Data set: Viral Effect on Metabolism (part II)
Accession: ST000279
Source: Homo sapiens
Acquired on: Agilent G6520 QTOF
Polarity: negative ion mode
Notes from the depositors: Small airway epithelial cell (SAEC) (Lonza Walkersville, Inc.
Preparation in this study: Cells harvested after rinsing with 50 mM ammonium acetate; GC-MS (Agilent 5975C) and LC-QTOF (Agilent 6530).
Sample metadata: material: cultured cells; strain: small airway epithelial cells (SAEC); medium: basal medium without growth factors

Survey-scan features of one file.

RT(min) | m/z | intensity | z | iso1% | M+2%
1.70 | 756.537 | 1.4e3 | - | - | -
1.70 | 830.603 | 1.3e3 | - | - | -
1.71 | 781.569 | 1.2e3 | - | - | -
1.73 | 564.341 | 2.5e3 | - | - | -
1.73 | 781.474 | 2.4e3 | - | - | -
1.73 | 773.466 | 2.0e3 | - | - | -
1.73 | 428.266 | 1.6e3 | - | - | -
1.73 | 634.380 | 1.1e3 | - | - | -
1.75 | 448.264 | 4.0e3 | - | - | -
1.75 | 735.533 | 3.4e3 | - | - | -
1.75 | 502.251 | 3.3e3 | - | - | -
1.75 | 263.103 | 2.4e3 | - | - | -
1.75 | 767.524 | 2.4e3 | 1 | 50 | -
1.75 | 462.281 | 2.3e3 | - | - | -
1.75 | 737.523 | 2.1e3 | - | - | -
1.75 | 377.189 | 2.0e3 | - | - | -
1.75 | 752.541 | 1.8e3 | - | - | -
1.75 | 490.296 | 1.7e3 | - | - | -
1.75 | 430.249 | 1.7e3 | - | - | -
1.75 | 610.357 | 1.5e3 | - | - | -
1.75 | 775.431 | 1.5e3 | - | - | -
1.75 | 795.548 | 1.4e3 | - | - | -
1.75 | 194.056 | 1.4e3 | - | - | -
1.75 | 542.320 | 1.3e3 | - | - | -
1.75 | 624.388 | 1.3e3 | - | - | -
1.75 | 711.428 | 1.2e3 | - | - | -
1.76 | 414.252 | 3.9e3 | - | - | -
1.76 | 473.281 | 3.7e3 | - | - | -
1.76 | 291.103 | 3.3e3 | - | - | -
1.76 | 616.469 | 2.4e3 | 1 | 49 | -
1.76 | 733.540 | 2.2e3 | - | - | -
1.76 | 738.500 | 2.1e3 | - | - | -
1.76 | 444.256 | 1.9e3 | - | - | -
1.76 | 361.190 | 1.8e3 | - | - | -
1.76 | 757.438 | 1.7e3 | - | - | -
1.76 | 420.244 | 1.6e3 | - | - | -
1.76 | 132.998 | 1.5e3 | - | - | -
1.76 | 545.297 | 1.5e3 | - | - | -
1.76 | 415.268 | 1.5e3 | - | - | -
1.76 | 554.334 | 1.3e3 | - | - | -
1.76 | 584.338 | 1.3e3 | - | - | -
1.76 | 557.318 | 1.3e3 | - | - | -
1.76 | 306.150 | 1.2e3 | - | - | -
1.76 | 589.364 | 1.2e3 | - | - | -
1.76 | 618.478 | 1.2e3 | - | - | -
1.76 | 528.284 | 1.2e3 | - | - | -
1.76 | 392.239 | 1.1e3 | - | - | -
1.76 | 606.348 | 1.1e3 | - | - | -
1.78 | 202.054 | 4.0e3 | - | - | -
1.78 | 582.366 | 3.7e3 | - | - | -
1.78 | 274.053 | 3.7e3 | - | - | -
1.78 | 351.095 | 3.5e3 | - | - | -
1.78 | 418.253 | 2.9e3 | - | - | -
1.78 | 365.111 | 2.7e3 | - | - | -
1.78 | 334.144 | 2.7e3 | - | - | -
1.78 | 345.090 | 2.6e3 | - | - | -
1.78 | 474.267 | 2.5e3 | - | - | -
1.78 | 388.135 | 2.5e3 | - | - | -
1.78 | 318.147 | 2.3e3 | - | - | -
1.78 | 486.254 | 2.0e3 | - | - | -
1.78 | 625.393 | 1.9e3 | - | - | -
1.78 | 556.325 | 1.8e3 | - | - | -
1.78 | 650.417 | 1.6e3 | - | - | -
1.78 | 350.110 | 1.5e3 | - | - | -
1.78 | 647.362 | 1.5e3 | - | - | -
1.78 | 456.256 | 1.4e3 | - | - | -
1.78 | 495.277 | 1.3e3 | - | - | -
1.78 | 496.270 | 1.3e3 | - | - | -
1.78 | 649.351 | 1.3e3 | - | - | -
1.78 | 276.048 | 1.3e3 | - | - | -
1.78 | 369.104 | 1.2e3 | - | - | -
1.78 | 458.265 | 1.2e3 | - | - | -
1.78 | 380.977 | 1.2e3 | - | - | -
1.78 | 383.119 | 1.2e3 | - | - | -
1.78 | 539.317 | 1.2e3 | - | - | -
1.78 | 132.936 | 1.1e3 | - | - | -
1.78 | 485.279 | 1.1e3 | - | - | -
1.78 | 523.274 | 1.1e3 | - | - | -
1.78 | 134.973 | 1.1e3 | - | - | -
1.78 | 443.265 | 1.1e3 | - | - | -
1.80 | 475.300 | 3.9e3 | - | - | -
1.80 | 591.336 | 3.8e3 | - | - | -
1.80 | 609.354 | 3.4e3 | - | - | -
1.80 | 174.059 | 3.2e3 | - | - | -
1.80 | 220.066 | 3.0e3 | - | - | -
1.80 | 391.241 | 2.8e3 | - | - | -
1.80 | 592.331 | 2.5e3 | 1 | 62 | -
1.80 | 661.374 | 2.4e3 | - | - | -
1.80 | 339.034 | 2.3e3 | - | - | -
1.80 | 617.355 | 2.2e3 | - | - | -
1.80 | 261.127 | 2.0e3 | - | - | -
1.80 | 531.284 | 1.9e3 | - | - | -
1.80 | 689.363 | 1.8e3 | 1 | 64 | 81
1.80 | 347.214 | 1.7e3 | - | - | -
1.80 | 232.924 | 1.7e3 | - | - | -
1.80 | 530.299 | 1.7e3 | - | - | -
1.80 | 499.286 | 1.6e3 | - | - | -
1.80 | 497.280 | 1.6e3 | - | - | -
1.80 | 477.307 | 1.5e3 | - | - | -
1.80 | 563.351 | 1.5e3 | - | - | -
1.80 | 538.328 | 1.5e3 | - | - | -
1.80 | 574.311 | 1.4e3 | - | - | -
1.80 | 429.254 | 1.4e3 | - | - | -
1.80 | 468.248 | 1.4e3 | - | - | -
1.80 | 498.266 | 1.3e3 | - | - | -
1.80 | 544.303 | 1.3e3 | - | - | -
1.80 | 286.047 | 1.3e3 | - | - | -
1.80 | 629.361 | 1.2e3 | - | - | -
1.80 | 611.342 | 1.1e3 | - | - | -
1.81 | 390.252 | 4.0e3 | - | - | -
1.81 | 489.286 | 4.0e3 | - | - | -
1.81 | 635.361 | 3.1e3 | 1 | 48 | -
1.81 | 515.290 | 2.8e3 | - | - | -
1.81 | 517.284 | 2.7e3 | - | - | -
1.81 | 472.255 | 2.7e3 | - | - | -
1.81 | 204.913 | 2.6e3 | - | - | -
1.81 | 513.292 | 2.5e3 | - | - | -
1.81 | 529.289 | 2.4e3 | - | - | -
1.81 | 192.070 | 2.4e3 | - | - | -
1.81 | 665.338 | 2.3e3 | - | - | -
1.81 | 257.047 | 2.2e3 | - | - | -
1.81 | 637.349 | 2.2e3 | - | - | -
1.81 | 664.344 | 1.9e3 | - | - | -
1.81 | 471.264 | 1.8e3 | - | - | -
1.81 | 662.374 | 1.8e3 | - | - | -
1.81 | 61.990 | 1.8e3 | - | - | -
1.81 | 500.265 | 1.7e3 | - | - | -
1.81 | 457.279 | 1.5e3 | - | - | -
1.81 | 603.346 | 1.5e3 | - | - | -
1.81 | 327.017 | 1.5e3 | - | - | -
1.81 | 271.025 | 1.5e3 | - | - | -
1.81 | 194.940 | 1.4e3 | - | - | -
1.81 | 276.052 | 1.4e3 | - | - | -
1.81 | 464.273 | 1.3e3 | - | - | -
1.81 | 600.378 | 1.3e3 | - | - | -
1.81 | 502.345 | 1.2e3 | - | - | -
1.81 | 540.319 | 1.2e3 | - | - | -
1.81 | 297.201 | 1.1e3 | - | - | -
1.83 | 188.940 | 3.4e3 | - | - | -
1.83 | 503.280 | 2.6e3 | - | - | -
1.83 | 304.170 | 2.5e3 | - | - | -
1.83 | 474.262 | 2.1e3 | - | - | -
1.83 | 494.295 | 2.0e3 | - | - | -
1.83 | 237.090 | 1.5e3 | - | - | -
1.83 | 406.247 | 1.4e3 | - | - | -
1.85 | 794.551 | 3.4e3 | - | - | -
1.85 | 435.285 | 3.3e3 | - | - | -
1.85 | 176.983 | 2.5e3 | - | - | -
1.85 | 583.348 | 1.9e3 | - | - | -
1.85 | 537.332 | 1.5e3 | - | - | -
1.85 | 318.261 | 1.1e3 | - | - | -
1.86 | 736.529 | 4.0e3 | 1 | 62 | -
1.86 | 544.446 | 1.9e3 | - | - | -
1.86 | 738.510 | 1.9e3 | - | - | -
1.86 | 460.309 | 1.8e3 | - | - | -
1.88 | 779.569 | 2.9e3 | 1 | 79 | -
1.88 | 476.335 | 2.4e3 | - | - | -
1.88 | 171.007 | 1.9e3 | - | - | -
1.88 | 546.453 | 1.5e3 | - | - | -
1.88 | 464.295 | 1.1e3 | - | - | -
1.88 | 693.450 | 1.1e3 | - | - | -
1.88 | 436.279 | 1.1e3 | - | - | -
1.90 | 347.210 | 1.5e3 | - | - | -
1.91 | 599.377 | 2.4e3 | - | - | -
1.91 | 624.409 | 1.4e3 | - | - | -
1.91 | 537.344 | 1.4e3 | - | - | -
1.93 | 408.279 | 2.6e3 | - | - | -
1.93 | 697.296 | 2.0e3 | 1 | 40 | -
1.93 | 511.322 | 1.7e3 | 1 | 50 | -
1.93 | 758.566 | 1.7e3 | - | - | -
1.93 | 407.055 | 1.5e3 | - | - | -
1.93 | 318.097 | 1.4e3 | - | - | -
1.93 | 364.238 | 1.4e3 | - | - | -
1.93 | 760.559 | 1.3e3 | - | - | -
1.93 | 716.536 | 1.2e3 | - | - | -
1.95 | 598.538 | 4.0e3 | - | - | -
1.95 | 223.027 | 3.9e3 | 1 | 26 | -
1.95 | 415.326 | 3.0e3 | - | - | -
1.95 | 842.586 | 2.7e3 | 1 | 60 | -
1.95 | 463.299 | 2.7e3 | - | - | -
1.95 | 445.283 | 2.0e3 | - | - | -
1.95 | 750.551 | 2.0e3 | 1 | 44 | -
1.95 | 695.313 | 1.9e3 | 1 | 40 | -
1.95 | 830.606 | 1.5e3 | - | - | -
1.95 | 774.557 | 1.1e3 | 1 | 69 | -
1.96 | 802.589 | 2.8e3 | 1 | 44 | -
1.96 | 387.308 | 2.4e3 | - | - | -
1.96 | 759.565 | 2.1e3 | - | - | -
1.96 | 316.116 | 1.8e3 | - | - | -
1.96 | 832.594 | 1.4e3 | 1 | 61 | 69
1.96 | 149.011 | 1.4e3 | - | - | -
1.96 | 439.082 | 1.3e3 | - | - | -
1.96 | 595.513 | 1.3e3 | - | - | -
1.96 | 305.248 | 1.2e3 | - | - | -
1.98 | 510.486 | 1.9e3 | - | - | -
1.98 | 568.492 | 1.8e3 | 1 | 50 | 68
1.98 | 396.347 | 1.7e3 | - | - | -
1.98 | 648.626 | 1.5e3 | - | - | -
1.98 | 267.267 | 1.5e3 | - | - | -
1.98 | 240.240 | 1.4e3 | - | - | -
1.98 | 297.050 | 1.3e3 | - | - | -
1.98 | 339.292 | 1.3e3 | - | - | -
1.98 | 423.321 | 1.2e3 | - | - | -
1.98 | 651.515 | 1.2e3 | - | - | -
1.98 | 653.530 | 1.2e3 | - | - | -
2.00 | 401.055 | 3.7e3 | - | - | -
2.00 | 373.293 | 3.5e3 | - | - | -
2.00 | 242.177 | 2.9e3 | - | - | -
2.00 | 646.612 | 2.6e3 | 1 | 53 | -
2.00 | 403.339 | 2.5e3 | - | - | -
2.00 | 459.377 | 2.2e3 | - | - | -
2.00 | 814.556 | 2.0e3 | 1 | 55 | -
2.00 | 171.006 | 1.7e3 | - | - | -
2.00 | 279.232 | 1.4e3 | - | - | -
2.00 | 242.079 | 1.3e3 | - | - | -
2.00 | 428.871 | 1.2e3 | - | - | -
2.00 | 506.456 | 1.2e3 | - | - | -
2.00 | 254.224 | 1.1e3 | - | - | -
2.00 | 430.869 | 1.1e3 | - | - | -
2.00 | 605.194 | 1.1e3 | - | - | -
2.01 | 375.309 | 3.2e3 | - | - | -
2.01 | 313.274 | 2.9e3 | 1 | 30 | -
2.01 | 594.509 | 2.6e3 | - | - | -
2.01 | 644.597 | 1.4e3 | - | - | -
2.01 | 503.156 | 1.2e3 | - | - | -
2.01 | 461.044 | 1.1e3 | - | - | -
2.03 | 123.012 | 3.4e3 | - | - | -
2.03 | 308.295 | 2.2e3 | - | - | -
2.03 | 399.308 | 1.9e3 | - | - | -
2.03 | 765.182 | 1.3e3 | - | - | -
2.05 | 265.253 | 3.6e3 | - | - | -
2.05 | 399.312 | 2.3e3 | - | - | -
2.05 | 279.126 | 1.4e3 | - | - | -
2.05 | 385.165 | 1.3e3 | - | - | -
2.05 | 1047.323 | 1.1e3 | - | - | -
2.05 | 625.496 | 1.1e3 | - | - | -
2.06 | 728.190 | 1.8e3 | - | - | -
2.06 | 233.186 | 1.8e3 | - | - | -
2.06 | 706.631 | 1.6e3 | - | - | -
2.06 | 305.244 | 1.3e3 | - | - | -
2.06 | 749.171 | 1.2e3 | - | - | -
2.08 | 101.024 | 1.8e3 | - | - | -
2.08 | 1063.297 | 1.8e3 | 1 | 40 | -
2.08 | 417.332 | 1.6e3 | - | - | -
2.08 | 723.181 | 1.6e3 | - | - | -
2.08 | 503.162 | 1.4e3 | - | - | -
2.10 | 225.090 | 2.3e3 | - | - | -
2.10 | 267.096 | 1.3e3 | - | - | -
2.10 | 171.102 | 1.1e3 | - | - | -
2.11 | 1069.305 | 3.5e3 | 1 | 51 | -
2.11 | 221.158 | 2.5e3 | - | - | -
2.11 | 265.111 | 2.4e3 | - | - | -
2.11 | 279.123 | 1.3e3 | - | - | -
2.11 | 129.091 | 1.3e3 | - | - | -
2.11 | 149.046 | 1.3e3 | - | - | -
2.11 | 339.139 | 1.1e3 | - | - | -
2.11 | 472.177 | 1.1e3 | - | - | -
2.13 | 403.134 | 2.2e3 | - | - | -
2.13 | 1085.277 | 2.1e3 | 1 | 45 | -
2.13 | 757.155 | 1.7e3 | - | - | -
2.13 | 247.170 | 1.4e3 | - | - | -
2.15 | 133.065 | 2.8e3 | - | - | -
2.15 | 359.164 | 2.8e3 | 1 | 25 | -
2.15 | 345.167 | 2.4e3 | - | - | -
2.15 | 365.264 | 1.5e3 | - | - | -
2.15 | 765.151 | 1.4e3 | - | - | -
2.16 | 223.077 | 3.1e3 | - | - | -
2.16 | 337.234 | 2.2e3 | - | - | -
2.16 | 209.076 | 2.1e3 | - | - | -
2.16 | 299.117 | 1.6e3 | - | - | -
2.16 | 388.815 | 1.5e3 | - | - | -
2.16 | 381.071 | 1.4e3 | - | - | -
2.16 | 155.071 | 1.3e3 | - | - | -
2.16 | 145.051 | 1.3e3 | - | - | -
2.18 | 265.116 | 2.5e3 | - | - | -
2.18 | 344.170 | 2.4e3 | - | - | -
2.18 | 227.108 | 2.4e3 | - | - | -
2.18 | 85.030 | 1.5e3 | - | - | -
2.18 | 763.165 | 1.2e3 | - | - | -
2.18 | 759.147 | 1.1e3 | - | - | -
2.18 | 115.040 | 1.1e3 | - | - | -
2.20 | 401.055 | 3.8e3 | - | - | -
2.20 | 354.854 | 1.4e3 | - | - | -
2.20 | 356.105 | 1.3e3 | - | - | -
2.20 | 165.089 | 1.2e3 | - | - | -
2.21 | 212.075 | 1.8e3 | - | - | -
2.21 | 415.039 | 1.5e3 | - | - | -
2.21 | 386.817 | 1.3e3 | - | - | -
2.21 | 352.855 | 1.3e3 | - | - | -
2.23 | 144.045 | 2.2e3 | - | - | -
2.25 | 404.103 | 3.3e3 | - | - | -
2.25 | 205.055 | 1.4e3 | - | - | -
2.25 | 529.160 | 1.2e3 | - | - | -
2.26 | 972.602 | 2.9e3 | 1 | 59 | 53
2.26 | 1001.584 | 2.1e3 | 1 | 58 | 37
2.26 | 1029.611 | 1.8e3 | 1 | 52 | -
2.26 | 700.543 | 1.7e3 | - | - | -
2.26 | 183.008 | 1.6e3 | - | - | -
2.26 | 143.034 | 1.5e3 | - | - | -
2.26 | 1055.630 | 1.3e3 | 1 | 60 | -
2.26 | 987.594 | 1.3e3 | - | - | -
2.28 | 699.534 | 2.2e3 | - | - | -
2.28 | 249.032 | 2.0e3 | - | - | -
2.28 | 1027.598 | 1.7e3 | - | - | -
2.28 | 127.003 | 1.4e3 | - | - | -
2.28 | 605.996 | 1.3e3 | - | - | -
2.28 | 143.037 | 1.1e3 | - | - | -
2.30 | 181.071 | 3.7e3 | - | - | -
2.30 | 217.030 | 3.3e3 | - | - | -
2.30 | 247.049 | 2.9e3 | - | - | -
2.30 | 173.957 | 2.2e3 | - | - | -
2.30 | 521.171 | 2.1e3 | - | - | -
2.30 | 706.994 | 1.2e3 | - | - | -
2.31 | 186.974 | 3.8e3 | 1 | 15 | -
2.31 | 265.147 | 3.1e3 | - | - | -
2.31 | 461.041 | 2.0e3 | - | - | -
2.31 | 499.147 | 1.7e3 | - | - | -
2.31 | 116.959 | 1.6e3 | - | - | -
2.31 | 180.994 | 1.3e3 | - | - | -
2.31 | 174.056 | 1.3e3 | - | - | -
2.31 | 351.095 | 1.1e3 | - | - | -
2.31 | 645.458 | 1.1e3 | - | - | -
2.33 | 239.074 | 1.9e3 | - | - | -
2.33 | 112.985 | 1.7e3 | - | - | -
2.33 | 183.012 | 1.5e3 | - | - | -
2.33 | 202.054 | 1.4e3 | - | - | -
2.33 | 261.059 | 1.3e3 | - | - | -
2.33 | 701.558 | 1.2e3 | - | - | -
2.33 | 230.995 | 1.1e3 | - | - | -
2.33 | 693.971 | 1.1e3 | - | - | -
2.35 | 285.047 | 3.7e3 | - | - | -
2.35 | 383.065 | 2.4e3 | - | - | -
2.35 | 115.076 | 2.4e3 | - | - | -
2.35 | 253.021 | 2.3e3 | - | - | -
2.35 | 221.028 | 2.3e3 | - | - | -
2.35 | 304.063 | 1.9e3 | - | - | -
2.35 | 174.957 | 1.8e3 | - | - | -
2.35 | 168.967 | 1.7e3 | - | - | -
2.35 | 285.093 | 1.5e3 | - | - | -
2.35 | 387.112 | 1.3e3 | - | - | -
2.35 | 235.045 | 1.3e3 | - | - | -
2.35 | 291.101 | 1.3e3 | - | - | -
2.35 | 326.055 | 1.2e3 | - | - | -
2.35 | 242.175 | 1.1e3 | - | - | -
2.36 | 311.168 | 3.4e3 | 1 | 20 | -
2.36 | 325.184 | 3.2e3 | - | - | -
2.36 | 867.001 | 3.0e3 | 1 | 28 | -
2.36 | 715.973 | 2.3e3 | - | - | -
2.36 | 339.200 | 1.8e3 | - | - | -
2.36 | 138.020 | 1.1e3 | - | - | -
2.38 | 882.996 | 3.1e3 | - | - | -
2.38 | 137.028 | 2.1e3 | - | - | -
2.38 | 269.247 | 2.0e3 | - | - | -
2.38 | 826.532 | 1.9e3 | - | - | -
2.38 | 727.991 | 1.4e3 | - | - | -
2.38 | 257.237 | 1.4e3 | - | - | -
2.38 | 880.576 | 1.3e3 | - | - | -
2.38 | 866.006 | 1.3e3 | - | - | -
2.38 | 659.502 | 1.2e3 | - | - | -
2.38 | 1015.987 | 1.2e3 | 1 | 82 | -
2.40 | 832.602 | 4.0e3 | 1 | 54 | 52
2.40 | 758.568 | 3.9e3 | - | - | -
2.40 | 730.542 | 3.6e3 | 1 | 44 | -
2.40 | 756.553 | 3.5e3 | 1 | 56 | -
2.40 | 697.482 | 3.5e3 | - | - | -
2.40 | 618.483 | 3.3e3 | 1 | 43 | -
2.40 | 739.532 | 3.2e3 | - | - | -
2.40 | 673.482 | 3.1e3 | - | - | -
2.40 | 814.557 | 2.4e3 | 1 | 54 | -
2.40 | 831.598 | 1.9e3 | - | - | -
2.40 | 854.566 | 1.9e3 | - | - | -
2.40 | 686.513 | 1.6e3 | - | - | -
2.40 | 642.484 | 1.6e3 | - | - | -
2.40 | 669.449 | 1.6e3 | - | - | -
2.40 | 685.516 | 1.5e3 | - | - | -
2.40 | 297.152 | 1.5e3 | - | - | -
2.40 | 211.134 | 1.4e3 | - | - | -
2.40 | 646.451 | 1.3e3 | - | - | -
2.40 | 812.551 | 1.3e3 | - | - | -
2.40 | 840.573 | 1.2e3 | - | - | -
2.40 | 644.475 | 1.2e3 | - | - | -
2.40 | 257.239 | 1.2e3 | - | - | -
2.40 | 631.470 | 1.1e3 | - | - | -
2.40 | 783.001 | 1.1e3 | - | - | -
2.40 | 419.248 | 1.1e3 | - | - | -
2.41 | 842.586 | 4.0e3 | - | - | -
2.41 | 734.539 | 3.9e3 | - | - | -
2.41 | 736.530 | 3.8e3 | - | - | -
2.41 | 733.544 | 3.6e3 | - | - | -
2.41 | 687.538 | 1.9e3 | - | - | -
2.41 | 774.553 | 1.8e3 | 1 | 61 | -
2.41 | 614.452 | 1.6e3 | - | - | -
2.41 | 770.563 | 1.5e3 | - | - | -
2.41 | 212.074 | 1.2e3 | - | - | -
2.41 | 688.520 | 1.1e3 | - | - | -
2.43 | 540.363 | 2.9e3 | - | - | -
2.43 | 264.160 | 2.3e3 | - | - | -
2.43 | 581.365 | 2.0e3 | - | - | -
2.43 | 542.345 | 1.9e3 | - | - | -
2.43 | 556.326 | 1.7e3 | - | - | -
